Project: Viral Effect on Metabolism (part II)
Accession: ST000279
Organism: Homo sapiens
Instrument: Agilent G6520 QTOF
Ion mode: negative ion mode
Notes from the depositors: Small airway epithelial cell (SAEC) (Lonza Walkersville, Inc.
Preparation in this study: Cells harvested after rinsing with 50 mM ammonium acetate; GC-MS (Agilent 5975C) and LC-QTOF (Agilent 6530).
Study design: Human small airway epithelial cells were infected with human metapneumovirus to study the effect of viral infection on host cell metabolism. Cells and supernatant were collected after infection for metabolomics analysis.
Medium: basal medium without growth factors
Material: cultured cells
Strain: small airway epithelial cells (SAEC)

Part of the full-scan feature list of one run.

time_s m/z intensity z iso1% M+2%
9 121.031 1.5e3 - - -
11 311.168 1.3e3 - - -
11 183.010 1.3e3 - - -
19 121.028 1.8e3 - - -
19 291.104 1.1e3 - - -
20 352.041 1.2e3 - - -
21 344.987 1.1e3 - - -
22 325.018 3.2e3 - - -
30 271.020 1.3e3 - - -
30 265.146 1.2e3 - - -
31 347.012 1.2e3 - - -
34 345.085 1.2e3 - - -
34 134.974 1.1e3 - - -
39 174.957 1.6e3 - - -
40 271.014 1.4e3 - - -
42 291.103 1.1e3 - - -
46 262.076 1.4e3 - - -
46 271.019 1.3e3 - - -
49 311.166 1.4e3 - - -
50 194.939 1.6e3 - - -
50 347.010 1.2e3 - - -
52 286.910 1.2e3 - - -
54 132.996 1.3e3 - - -
54 188.940 1.1e3 - - -
56 248.054 1.6e3 - - -
57 311.168 1.4e3 - - -
57 312.988 1.2e3 - - -
59 196.999 1.1e3 - - -
60 262.075 1.4e3 - - -
61 291.100 1.6e3 - - -
62 261.058 1.9e3 - - -
62 188.938 1.3e3 - - -
62 352.036 1.2e3 - - -
64 480.965 1.3e3 - - -
64 194.984 1.2e3 - - -
65 269.246 1.4e3 - - -
65 269.043 1.4e3 - - -
66 135.971 1.2e3 - - -
69 180.991 2.6e3 - - -
70 265.027 1.5e3 - - -
72 366.052 1.3e3 - - -
73 344.988 1.3e3 - - -
73 174.956 1.1e3 - - -
74 188.941 1.1e3 - - -
75 307.013 1.8e3 - - -
76 271.015 1.6e3 - - -
77 274.054 2.7e3 1 28 -
77 269.248 1.2e3 - - -
78 351.091 1.6e3 - - -
79 194.986 1.2e3 - - -
79 263.100 1.2e3 - - -
80 327.016 1.7e3 - - -
81 287.100 1.3e3 - - -
81 132.936 1.2e3 - - -
82 211.065 2.1e3 - - -
83 208.935 1.6e3 - - -
83 307.014 1.6e3 - - -
84 265.148 1.5e3 - - -
84 352.040 1.4e3 - - -
84 165.021 1.2e3 - - -
84 286.046 1.1e3 - - -
84 265.025 1.0e3 - - -
85 394.975 2.0e3 - - -
85 344.990 1.3e3 - - -
85 480.969 1.2e3 - - -
87 365.264 1.4e3 - - -
87 607.376 1.2e3 - - -
88 291.099 1.2e3 - - -
88 194.055 1.2e3 - - -
88 316.062 1.1e3 - - -
89 234.047 1.2e3 - - -
91 196.993 1.1e3 - - -
92 248.053 1.6e3 - - -
93 452.338 1.6e3 1 46 -
93 210.925 1.1e3 - - -
94 426.285 2.7e3 1 34 -
94 271.014 1.3e3 - - -
95 263.040 2.5e3 - - -
95 682.587 1.6e3 - - -
95 422.326 1.3e3 1 41 -
95 271.020 1.2e3 - - -
95 60.994 1.2e3 - - -
96 416.270 1.1e3 - - -
97 287.099 1.2e3 - - -
98 538.518 2.6e3 1 40 -
98 598.535 2.4e3 - - -
98 534.487 1.6e3 - - -
98 481.204 1.1e3 - - -
98 601.511 1.0e3 - - -
99 596.524 3.9e3 1 57 -
99 450.357 2.4e3 - - -
99 242.175 2.2e3 - - -
99 599.506 2.2e3 - - -
99 336.326 1.7e3 - - -
99 205.159 1.7e3 - - -
99 508.471 1.2e3 - - -
99 594.509 1.1e3 - - -
99 386.817 1.1e3 - - -
99 212.073 1.1e3 - - -
100 315.287 2.6e3 - - -
100 401.326 2.2e3 - - -
100 373.295 2.1e3 1 32 -
100 165.036 1.7e3 - - -
100 313.077 1.5e3 - - -
100 399.311 1.4e3 - - -
100 403.341 1.3e3 - - -
100 343.319 1.3e3 - - -
100 239.237 1.2e3 - - -
101 375.310 1.6e3 - - -
101 223.028 1.5e3 - - -
102 449.345 3.4e3 - - -
102 805.600 2.5e3 - - -
102 803.587 1.2e3 - - -
102 906.584 1.1e3 - - -
102 932.593 1.1e3 - - -
104 755.458 3.7e3 - - -
104 781.473 2.4e3 - - -
104 738.500 2.4e3 - - -
104 773.465 2.0e3 - - -
104 633.394 1.7e3 - - -
104 795.553 1.6e3 - - -
104 775.439 1.5e3 - - -
104 693.429 1.5e3 - - -
104 588.338 1.3e3 - - -
104 539.310 1.3e3 - - -
105 736.531 3.9e3 - - -
105 446.267 2.4e3 - - -
105 767.524 2.4e3 - - -
105 318.148 2.2e3 - - -
105 564.343 2.1e3 - - -
105 462.277 2.0e3 - - -
105 625.392 1.9e3 - - -
105 590.345 1.9e3 - - -
105 361.190 1.9e3 - - -
105 132.996 1.8e3 - - -
105 752.540 1.8e3 - - -
105 750.542 1.7e3 - - -
105 565.327 1.7e3 - - -
105 430.252 1.6e3 - - -
105 429.260 1.3e3 - - -
105 589.363 1.2e3 - - -
105 528.280 1.2e3 - - -
105 393.154 1.1e3 - - -
105 729.431 1.1e3 - - -
105 521.293 1.1e3 - - -
106 735.537 3.7e3 - - -
106 414.253 3.5e3 - - -
106 291.101 3.3e3 - - -
106 502.250 2.7e3 - - -
106 418.251 2.6e3 - - -
106 391.241 2.6e3 - - -
106 530.297 1.6e3 - - -
106 757.440 1.6e3 1 69 -
106 234.050 1.3e3 - - -
106 554.336 1.3e3 - - -
106 369.103 1.3e3 - - -
106 649.358 1.2e3 - - -
106 375.199 1.1e3 - - -
107 489.294 3.7e3 1 45 39
107 449.292 3.5e3 - - -
107 334.144 2.5e3 - - -
107 661.373 2.4e3 1 55 -
107 388.135 2.3e3 - - -
107 262.074 2.3e3 - - -
107 263.103 2.2e3 - - -
107 404.234 2.0e3 - - -
107 460.290 2.0e3 - - -
107 192.071 2.0e3 - - -
107 486.255 1.8e3 - - -
107 543.300 1.8e3 - - -
107 647.364 1.6e3 - - -
107 444.259 1.5e3 - - -
107 457.283 1.5e3 - - -
107 415.265 1.5e3 - - -
107 563.353 1.5e3 - - -
107 261.059 1.4e3 - - -
107 538.321 1.3e3 - - -
107 603.347 1.3e3 - - -
107 527.282 1.2e3 - - -
107 468.251 1.2e3 - - -
107 392.235 1.1e3 - - -
107 618.482 1.1e3 - - -
107 561.308 1.1e3 - - -
107 502.342 1.1e3 - - -
107 554.327 1.1e3 - - -
108 351.095 4.0e3 - - -
108 202.054 3.9e3 - - -
108 325.020 3.4e3 - - -
108 274.053 3.0e3 - - -
108 220.065 2.9e3 - - -
108 472.254 2.9e3 - - -
108 529.286 2.5e3 - - -
108 345.090 2.5e3 - - -
108 592.332 2.5e3 1 59 -
108 617.354 2.2e3 1 54 59
108 665.341 2.1e3 - - -
108 488.273 2.1e3 - - -
108 583.345 2.0e3 1 56 -
108 637.351 1.9e3 - - -
108 327.017 1.8e3 - - -
